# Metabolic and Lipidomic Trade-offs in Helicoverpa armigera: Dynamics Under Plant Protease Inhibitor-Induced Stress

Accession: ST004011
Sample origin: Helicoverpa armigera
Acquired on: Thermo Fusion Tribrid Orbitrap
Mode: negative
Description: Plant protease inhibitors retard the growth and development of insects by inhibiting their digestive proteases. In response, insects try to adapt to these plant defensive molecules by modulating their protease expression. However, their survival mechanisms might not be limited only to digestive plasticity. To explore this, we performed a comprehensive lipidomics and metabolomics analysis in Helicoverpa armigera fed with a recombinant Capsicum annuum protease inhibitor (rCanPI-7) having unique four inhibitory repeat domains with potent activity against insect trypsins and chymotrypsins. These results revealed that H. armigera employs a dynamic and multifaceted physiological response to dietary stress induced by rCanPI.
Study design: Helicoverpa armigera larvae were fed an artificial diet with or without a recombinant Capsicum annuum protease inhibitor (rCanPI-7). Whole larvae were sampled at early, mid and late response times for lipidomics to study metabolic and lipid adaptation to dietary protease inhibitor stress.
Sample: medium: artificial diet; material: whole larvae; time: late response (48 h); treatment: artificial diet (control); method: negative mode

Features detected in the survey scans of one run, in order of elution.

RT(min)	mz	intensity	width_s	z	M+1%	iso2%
12.16	610.506	1.7e4	16	1	42	-
12.16	594.548	1.3e4	16	-	-	-
12.16	636.569	1.0e4	9	-	-	-
12.19	880.532	6.5e4	18	1	54	11
12.19	642.525	4.1e4	22	1	39	30
12.19	720.543	3.9e4	18	1	49	-
12.19	564.537	3.5e4	14	1	37	-
12.19	606.550	3.4e4	16	1	34	-
12.19	611.515	2.2e4	13	-	-	-
12.19	630.525	1.8e4	16	-	-	-
12.22	678.531	6.6e4	16	1	49	-
12.22	796.587	5.0e4	16	1	43	-
12.22	610.515	4.7e4	14	1	44	-
12.22	875.611	1.7e4	20	1	49	-
12.22	802.518	1.7e4	23	1	43	-
12.22	610.499	1.0e4	9	-	-	-
12.25	838.557	8.0e4	18	1	49	15
12.25	808.548	7.0e4	13	1	44	-
12.25	716.562	5.4e4	14	1	39	-
12.25	842.637	4.4e4	13	1	51	-
12.25	846.605	3.0e4	13	1	29	-
12.25	822.634	2.6e4	14	-	-	-
12.25	906.546	2.1e4	18	1	47	-
12.25	948.518	2.0e4	32	-	-	-
12.25	913.587	1.7e4	16	1	49	-
12.25	692.451	1.3e4	16	-	-	-
12.25	695.494	1.2e4	16	-	-	-
12.25	708.543	1.2e4	14	-	-	-
12.25	705.558	9.8e3	27	-	-	-
12.28	851.620	6.3e4	11	1	63	-
12.28	627.532	6.3e4	20	1	37	-
12.28	888.554	5.9e4	32	1	56	-
12.28	1102.543	3.3e4	21	1	69	30
12.28	635.563	2.5e4	29	-	-	-
12.28	724.521	2.4e4	13	1	62	-
12.28	1161.736	2.4e4	30	1	68	-
12.28	792.577	2.4e4	14	1	53	-
12.28	858.721	2.2e4	16	1	85	-
12.28	649.554	2.0e4	14	1	44	-
12.28	809.595	1.8e4	20	-	-	-
12.28	876.535	1.8e4	11	-	-	-
12.28	930.507	1.8e4	30	1	56	-
12.28	783.565	1.5e4	20	-	-	-
12.28	725.613	1.5e4	30	-	-	-
12.28	805.612	1.1e4	14	-	-	-
12.31	886.580	9.0e4	18	1	56	-
12.31	1034.555	8.0e4	22	1	51	-
12.31	955.599	3.7e4	16	-	-	-
12.31	956.541	2.7e4	23	1	51	-
12.31	1008.540	2.6e4	20	1	53	-
12.31	954.567	2.1e4	20	1	70	-
12.31	678.569	1.9e4	16	-	-	-
12.31	942.558	1.8e4	20	-	-	-
12.31	1170.530	1.4e4	18	-	-	-
12.31	843.622	1.0e4	9	-	-	-
12.34	602.530	9.1e4	13	1	41	27
12.34	680.546	2.3e4	13	-	-	-
12.34	717.594	2.0e4	11	1	48	-
12.34	894.548	1.4e4	29	1	56	-
12.34	792.624	1.3e4	13	-	-	-
12.34	949.522	1.1e4	29	-	-	-
12.34	1022.554	1.0e4	12	-	-	-
12.34	993.578	9.7e3	18	-	-	-
12.34	1076.528	9.4e3	29	-	-	-
12.37	688.566	1.8e4	27	-	-	-
12.37	810.599	1.3e4	14	-	-	-
12.37	878.551	1.2e4	9	-	-	-
12.40	632.540	4.2e4	14	1	61	35
12.40	734.556	4.0e4	11	1	35	-
12.40	967.599	2.5e4	16	1	49	-
12.40	925.596	2.4e4	36	1	48	-
12.40	786.519	2.1e4	18	1	80	-
12.40	821.601	2.0e4	21	-	-	-
12.40	889.618	2.0e4	14	-	-	-
12.40	728.600	2.0e4	20	-	-	-
12.40	956.602	2.0e4	18	-	-	-
12.40	596.563	1.9e4	14	1	51	-
12.40	686.595	1.7e4	18	-	-	-
12.40	888.588	1.4e4	13	-	-	-
12.40	1024.528	1.3e4	16	1	59	-
12.40	1023.587	1.3e4	18	-	-	-
12.40	833.557	1.2e4	29	-	-	-
12.40	767.586	1.0e4	18	-	-	-
12.43	899.611	8.7e4	13	1	47	-
12.43	932.523	6.5e4	14	1	51	-
12.43	722.557	6.3e4	14	1	50	-
12.43	608.563	5.7e4	14	-	-	-
12.43	810.564	4.3e4	13	1	60	-
12.43	656.540	4.2e4	12	1	55	23
12.43	614.529	2.9e4	14	1	52	35
12.43	979.560	2.8e4	20	1	36	-
12.43	710.556	2.5e4	20	1	55	-
12.43	1000.510	2.4e4	14	1	56	-
12.43	779.584	2.0e4	30	-	-	-
12.43	620.562	1.8e4	18	-	-	-
12.43	854.507	1.8e4	14	1	46	-
12.43	1068.498	1.7e4	20	-	-	-
12.43	830.653	1.1e4	11	-	-	-
12.46	293.213	3.4e4	39	-	-	-
12.46	613.505	2.1e4	9	-	-	-
12.46	844.650	1.8e4	18	-	-	-
12.46	609.512	1.7e4	12	-	-	-
12.46	696.579	1.4e4	27	-	-	-
12.46	1005.575	1.2e4	25	-	-	-
12.49	639.521	5.2e4	11	1	41	-
12.49	395.390	4.7e4	11	-	-	-
12.49	629.492	2.4e4	11	1	40	-
12.49	784.587	1.4e4	20	-	-	-
12.52	866.551	9.3e4	12	1	51	14
12.52	626.528	1.9e4	11	-	-	-
12.52	683.529	1.5e4	9	-	-	-
12.52	704.562	1.4e4	12	-	-	-
12.52	840.612	1.2e4	28	-	-	-
12.52	637.577	1.1e4	11	-	-	-
12.55	467.447	7.4e4	9	1	36	-
12.55	665.537	5.6e4	11	1	53	-
12.55	937.588	4.5e4	16	1	52	-
12.55	1026.525	4.3e4	9	1	52	-
12.55	934.538	4.3e4	12	1	46	-
12.55	912.597	4.2e4	14	1	43	-
12.55	655.508	3.8e4	9	1	56	-
12.55	563.505	2.9e4	16	1	46	-
12.55	957.614	2.8e4	14	-	-	-
12.55	1094.514	1.9e4	11	-	-	-
12.55	882.585	1.7e4	18	1	65	-
12.55	788.536	1.7e4	9	-	-	-
12.55	811.611	1.6e4	9	-	-	-
12.55	1002.526	1.5e4	11	-	-	-
12.55	1025.601	1.4e4	14	-	-	-
12.55	980.585	1.3e4	14	-	-	-
12.57	792.560	1.5e4	12	-	-	-
12.57	741.590	1.2e4	14	-	-	-
12.61	724.572	8.1e4	12	1	62	12
12.61	610.578	6.2e4	9	1	46	-
12.61	840.573	4.1e4	11	-	-	-
12.61	673.574	2.7e4	9	-	-	-
12.61	1163.749	1.1e4	23	1	72	-
12.63	712.610	7.4e4	12	1	44	-
12.63	700.611	6.5e4	14	1	39	-
12.63	748.572	5.7e4	14	-	-	-
12.63	1189.765	2.4e4	39	1	61	-
12.63	635.582	1.1e4	12	-	-	-
12.66	833.636	8.7e4	18	-	-	-
12.66	670.555	5.7e4	12	1	53	-
12.66	658.556	3.1e4	16	1	44	-
12.66	814.551	2.0e4	29	1	74	42
12.66	969.613	1.2e4	11	-	-	-
12.69	780.592	3.5e4	16	1	59	-
12.69	736.572	1.9e4	14	1	53	-
12.69	641.582	1.7e4	9	-	-	-
12.69	790.597	1.7e4	18	-	-	-
12.72	834.639	7.6e4	20	-	-	-
12.72	628.544	5.8e4	18	1	46	-
12.72	650.573	4.4e4	16	1	44	-
12.72	634.578	2.7e4	14	-	-	-
12.72	208.152	1.8e4	23	-	-	-
12.72	208.155	1.1e4	16	-	-	-
12.75	798.602	6.9e4	18	1	41	16
12.75	832.562	6.0e4	21	1	37	-
12.75	832.572	5.1e4	14	1	43	-
12.75	901.625	3.8e4	23	1	50	-
12.75	833.563	2.7e4	20	-	-	-
12.75	706.561	2.3e4	18	-	-	-
12.75	848.649	2.1e4	18	-	-	-
12.75	832.669	1.8e4	16	-	-	-
12.75	875.583	1.7e4	25	-	-	-
12.75	832.549	1.6e4	25	1	52	-
12.75	916.568	1.6e4	21	-	-	-
12.75	801.520	1.4e4	16	-	-	-
12.75	984.556	9.7e3	18	-	-	-
12.81	744.592	7.4e4	16	1	52	-
12.81	527.447	6.2e4	14	1	38	-
12.81	1027.547	1.9e4	40	-	-	-
12.81	630.541	1.8e4	16	-	-	-
12.81	663.594	1.1e4	25	-	-	-
12.81	812.579	1.1e4	16	-	-	-
12.81	866.589	1.1e4	14	-	-	-
12.81	904.606	9.7e3	23	-	-	-
12.84	890.569	8.7e4	20	1	52	-
12.84	1104.557	8.6e4	41	1	57	21
12.84	768.592	5.5e4	18	1	51	-
12.84	884.601	4.2e4	23	-	-	-
12.84	981.614	3.8e4	21	1	51	-
12.84	1050.605	1.3e4	14	-	-	-
12.84	1053.560	1.1e4	23	-	-	-
12.87	815.629	6.1e4	20	1	42	-
12.87	630.560	6.1e4	16	1	43	33
12.87	884.639	5.9e4	16	1	47	15
12.87	958.556	4.4e4	41	1	59	95
12.87	806.638	4.2e4	11	-	-	-
12.87	849.598	3.8e4	30	-	-	-
12.87	738.587	3.7e4	13	1	46	-
12.87	770.607	2.9e4	16	1	61	-
12.87	708.576	2.0e4	13	1	65	-
12.87	882.538	1.3e4	29	-	-	-
12.87	883.616	1.2e4	21	-	-	-
12.90	660.571	5.7e4	18	1	49	30
12.90	714.626	4.0e4	14	1	61	-
12.90	793.600	3.8e4	20	1	61	32
12.90	1026.543	3.5e4	36	-	-	-
12.90	861.587	2.6e4	23	1	49	-
12.90	743.604	2.6e4	18	1	40	-
12.90	1173.548	2.1e4	45	1	36	-
12.90	624.593	2.0e4	13	1	52	-
12.90	917.586	1.3e4	43	-	-	-
12.90	786.602	1.2e4	11	-	-	-
12.90	870.548	9.5e3	56	-	-	-
12.93	694.600	4.7e4	13	1	47	-
12.93	1007.591	4.5e4	20	1	55	-
12.93	1028.540	2.9e4	43	1	61	-
12.93	636.594	2.3e4	11	-	-	-
12.93	929.576	1.6e4	18	-	-	-
12.93	952.587	1.5e4	36	1	63	-
12.93	818.574	1.2e4	9	-	-	-
12.96	672.571	7.4e4	18	1	46	32
12.96	716.597	2.4e4	18	-	-	-
12.96	1075.578	2.1e4	33	1	64	-
12.96	1049.602	1.5e4	29	-	-	-
12.96	1143.566	1.4e4	27	-	-	-
12.96	905.709	1.1e4	14	-	-	-
12.96	952.628	1.1e4	16	-	-	-
12.99	931.725	4.7e4	14	1	60	-
12.99	903.642	3.8e4	16	1	47	-
12.99	641.537	3.6e4	11	1	50	-
12.99	848.596	1.8e4	23	-	-	-
12.99	631.508	1.6e4	13	-	-	-
12.99	971.629	1.4e4	18	1	55	-
12.99	1164.516	1.4e4	45	-	-	-
12.99	985.573	1.3e4	34	-	-	-
12.99	667.553	1.0e4	9	-	-	-
13.02	1062.586	3.1e4	27	1	61	-
13.02	795.617	1.5e4	23	-	-	-
13.02	1131.576	1.1e4	27	-	-	-
13.02	921.696	9.9e3	14	-	-	-
13.05	873.629	6.6e4	29	1	55	17
13.05	850.594	5.3e4	14	1	47	-
13.05	994.598	5.0e4	25	1	61	15
13.05	1172.544	4.0e4	47	-	-	-
13.05	957.740	3.2e4	14	1	63	-
13.05	918.582	2.3e4	14	1	50	-
13.05	962.568	2.2e4	18	1	53	-
13.05	1096.527	2.1e4	38	1	48	-
13.05	1009.606	1.9e4	22	-	-	-
13.05	724.611	1.9e4	23	-	-	-
13.05	423.421	1.3e4	11	-	-	-
13.05	916.583	1.2e4	16	-	-	-
13.05	1054.558	1.0e4	20	-	-	-
13.08	754.657	4.4e4	14	1	67	-
13.08	894.581	4.3e4	16	1	52	-
13.08	986.569	1.7e4	22	1	58	-
13.08	339.200	1.5e4	118	-	-	-
13.08	932.792	1.1e4	7	-	-	-
13.08	1163.520	1.0e4	38	-	-	-
13.11	638.608	3.5e4	13	1	48	-
13.11	644.576	3.1e4	13	1	49	26
13.11	1130.573	1.9e4	24	-	-	-
13.11	796.628	1.1e4	22	-	-	-
13.11	1077.593	1.0e4	20	-	-	-
13.11	725.650	9.8e3	16	-	-	-
13.14	752.603	8.9e4	14	1	52	-
13.14	708.615	8.4e4	14	1	46	-
13.14	784.624	7.2e4	15	1	46	-
13.14	696.615	5.7e4	15	1	53	-
13.14	701.605	4.8e4	15	1	35	-
13.14	740.641	4.1e4	15	1	45	-
13.14	983.629	3.7e4	16	-	-	-
13.14	941.618	3.7e4	22	1	56	-
13.14	800.618	3.6e4	13	-	-	-
13.14	820.590	2.2e4	11	-	-	-
13.14	698.586	1.8e4	15	-	-	-
13.14	852.610	1.8e4	16	-	-	-
13.14	766.522	1.5e4	15	-	-	-
13.14	1098.543	1.2e4	18	-	-	-
13.14	744.628	1.0e4	20	-	-	-
13.14	687.590	1.0e4	25	-	-	-
13.14	722.593	1.0e4	11	-	-	-
13.17	915.642	6.2e4	16	1	53	-
13.17	718.612	2.9e4	13	1	46	-
13.17	699.589	1.4e4	27	-	-	-
13.17	686.586	1.3e4	11	-	-	-
13.17	1010.610	1.1e4	14	-	-	-
13.17	1119.604	9.7e3	15	-	-	-
13.20	1094.530	2.1e4	41	1	58	-
13.20	1051.617	1.8e4	16	1	63	-
13.20	657.579	1.6e4	11	-	-	-
13.20	850.663	1.0e4	11	-	-	-
13.23	826.633	3.4e4	11	1	46	-
13.23	859.654	2.0e4	16	1	47	-
13.23	1162.517	1.7e4	47	-	-	-
13.23	984.632	1.6e4	20	-	-	-
13.23	897.567	1.0e4	48	-	-	-
13.26	909.740	4.3e4	13	1	61	-
13.26	914.609	3.2e4	20	1	60	-
13.26	982.595	1.7e4	16	-	-	-
13.26	885.633	1.7e4	16	1	55	-
13.26	765.625	1.5e4	13	-	-	-
13.26	927.723	1.2e4	29	-	-	-
13.26	894.619	9.6e3	11	-	-	-
13.30	907.725	4.6e4	15	1	69	-
13.30	698.631	4.6e4	15	1	49	-
13.30	897.696	3.4e4	13	1	58	-
13.30	768.672	2.6e4	11	1	51	-
13.30	1047.717	2.3e4	15	1	64	-
13.30	310.931	1.2e4	85	-	-	-
13.30	1015.647	1.1e4	9	-	-	-
13.33	817.644	7.6e4	20	1	53	-
13.33	950.730	6.8e4	15	1	41	-
13.33	712.647	5.1e4	24	1	66	14
13.33	658.591	5.1e4	13	1	51	-
13.33	949.727	4.0e4	18	-	-	-
13.33	738.662	3.6e4	15	1	62	-
13.33	742.657	3.6e4	13	1	46	-
13.33	688.602	1.6e4	9	-	-	-
13.33	980.769	1.6e4	18	-	-	-
13.33	736.608	1.5e4	11	-	-	-
13.33	976.743	1.4e4	15	1	69	-
13.33	722.631	1.1e4	13	-	-	-
13.36	959.756	9.6e4	15	1	67	-
13.36	897.632	3.6e4	18	1	58	-
13.38	680.620	2.9e4	13	1	62	-
13.38	700.602	2.4e4	16	-	-	-
13.38	236.105	2.2e4	139	-	-	-
13.38	669.568	1.4e4	11	-	-	-
13.41	917.658	4.4e4	18	1	48	14
13.41	377.273	4.2e4	107	-	-	-
13.41	659.539	2.1e4	11	-	-	-
13.41	965.619	1.8e4	18	-	-	-
13.41	446.906	1.6e4	77	-	-	-
13.41	268.983	1.2e4	130	-	-	-
13.41	507.876	1.2e4	78	-	-	-
13.44	455.102	4.8e4	101	-	-	-
13.44	536.884	3.0e4	73	-	-	-
13.44	468.897	2.8e4	78	-	-	-
13.44	658.890	1.3e4	50	-	-	-
13.44	403.306	9.6e3	124	-	-	-
13.47	783.630	7.5e4	12	-	-	-
13.47	782.688	3.1e4	14	1	45	-
13.47	739.640	2.9e4	9	-	-	-
13.47	523.089	2.3e4	92	-	-	-
13.47	522.914	1.9e4	69	-	-	-
13.47	774.799	1.8e4	48	-	-	-
13.47	1053.632	1.4e4	12	1	52	-
13.47	727.646	9.9e3	7	-	-	-
13.50	792.860	8.4e4	48	-	-	-
13.50	819.660	5.3e4	20	1	56	18
13.50	682.636	3.0e4	12	1	45	-
13.50	918.806	2.6e4	34	-	-	-
13.50	985.645	2.2e4	18	1	54	-
13.50	786.638	1.5e4	7	-	-	-
13.50	910.615	1.1e4	40	-	-	-
13.50	730.818	1.0e4	41	-	-	-
13.50	1064.809	9.5e3	43	-	-	-
13.53	589.901	4.2e4	68	-	-	-
13.53	842.628	4.2e4	21	1	48	-
13.53	756.672	4.1e4	11	1	59	-
13.53	341.109	3.8e4	110	-	-	-
13.53	724.646	3.1e4	12	1	46	-
13.53	716.840	3.1e4	50	-	-	-
13.53	926.731	2.6e4	18	-	-	-
13.53	840.790	2.4e4	25	-	-	-
13.53	604.872	2.1e4	70	-	-	-
13.53	752.678	1.7e4	12	-	-	-
13.53	810.638	1.6e4	12	1	50	-
13.53	514.893	1.5e4	78	-	-	-
13.53	873.669	1.3e4	20	1	48	-
13.53	872.639	1.3e4	16	-	-	-
13.53	953.745	1.3e4	34	-	-	-
13.53	714.617	1.2e4	7	-	-	-
13.53	257.176	1.2e4	160	-	-	-
13.53	887.648	1.2e4	7	-	-	-
13.53	405.203	1.1e4	77	-	-	-
13.53	746.644	1.1e4	14	-	-	-
13.56	704.815	4.4e4	41	-	-	-
13.56	726.663	2.2e4	16	1	51	-
13.56	378.918	2.0e4	88	-	-	-
13.56	767.641	1.6e4	11	-	-	-
13.56	265.148	1.3e4	88	-	-	-
13.56	920.804	9.7e3	32	-	-	-
13.56	650.869	9.5e3	50	-	-	-
13.59	512.878	6.8e4	68	1	12	-
13.59	694.636	5.6e4	11	1	43	-
13.59	850.818	4.9e4	47	-	-	-
13.59	937.771	4.3e4	16	1	58	24
13.59	523.510	3.8e4	12	1	39	-
13.59	785.646	2.9e4	11	-	-	-
13.59	491.359	1.7e4	90	-	-	-
13.59	852.816	1.6e4	39	-	-	-
13.59	990.788	1.5e4	14	1	52	-
13.59	740.847	1.4e4	47	-	-	-
13.59	694.786	1.3e4	41	-	-	-
13.59	696.783	1.1e4	41	-	-	-
13.59	387.151	1.0e4	107	-	-	-
13.62	963.787	4.2e4	16	1	56	-
13.62	925.728	4.2e4	18	-	-	-
13.62	951.742	3.5e4	16	-	-	-
13.62	928.835	2.9e4	38	-	-	-
13.62	605.888	2.6e4	50	-	-	-
13.62	657.888	2.5e4	67	-	-	-
13.62	672.859	1.7e4	56	-	-	-
13.62	285.207	1.3e4	132	-	-	-
